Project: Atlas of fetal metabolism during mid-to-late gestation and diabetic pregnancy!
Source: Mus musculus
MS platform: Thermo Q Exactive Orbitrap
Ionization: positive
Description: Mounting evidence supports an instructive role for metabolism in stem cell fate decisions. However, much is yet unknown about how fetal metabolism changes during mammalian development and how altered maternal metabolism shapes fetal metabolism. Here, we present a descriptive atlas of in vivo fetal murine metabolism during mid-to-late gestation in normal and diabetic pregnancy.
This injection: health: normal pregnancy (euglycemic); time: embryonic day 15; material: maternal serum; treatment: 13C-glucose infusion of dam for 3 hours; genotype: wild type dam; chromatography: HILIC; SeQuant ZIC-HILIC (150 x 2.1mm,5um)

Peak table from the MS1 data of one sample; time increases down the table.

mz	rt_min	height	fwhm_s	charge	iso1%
223.0916	8.86	9.9e4	23	-	-
229.1120	8.86	7.5e4	23	-	-
292.9607	8.92	3.8e5	16	1	14
307.1125	8.92	2.0e5	19	-	-
293.0649	8.92	1.1e5	23	-	-
350.1543	8.92	6.2e4	13	-	-
429.0202	8.97	1.5e5	42	-	-
531.8618	8.97	1.3e5	16	-	-
336.8924	8.97	1.2e5	23	-	-
120.9660	8.97	6.2e4	13	-	-
756.2603	8.97	5.6e4	19	-	-
90.0916	8.97	5.3e4	29	-	-
294.1522	8.97	4.5e4	29	-	-
193.9875	8.97	3.6e4	35	-	-
433.8855	9.02	3.8e5	20	-	-
293.0465	9.02	3.8e5	10	-	-
196.9605	9.02	3.4e5	13	-	-
293.1187	9.02	2.6e5	26	-	-
198.0967	9.02	2.6e5	16	-	-
414.8825	9.02	2.2e5	23	-	-
438.8408	9.02	2.0e5	20	-	-
98.9844	9.02	1.8e5	13	-	-
293.1235	9.02	1.7e5	19	-	-
176.9610	9.02	1.4e5	32	-	-
514.8355	9.02	1.1e5	16	-	-
116.0107	9.02	1.1e5	13	-	-
403.0824	9.02	9.6e4	13	-	-
218.9423	9.02	8.8e4	16	-	-
400.8992	9.02	8.1e4	13	-	-
629.8385	9.02	5.1e4	13	-	-
414.8953	9.02	4.9e4	13	-	-
528.8367	9.02	4.8e4	13	-	-
654.7672	9.02	4.2e4	13	-	-
152.1277	9.02	3.6e4	86	-	-
161.0632	9.02	3.3e4	19	-	-
360.1274	9.08	3.7e5	16	1	31
293.1329	9.08	1.3e5	29	-	-
353.9191	9.08	1.3e5	23	-	-
178.0163	9.08	9.2e4	16	-	-
351.1865	9.08	7.9e4	13	-	-
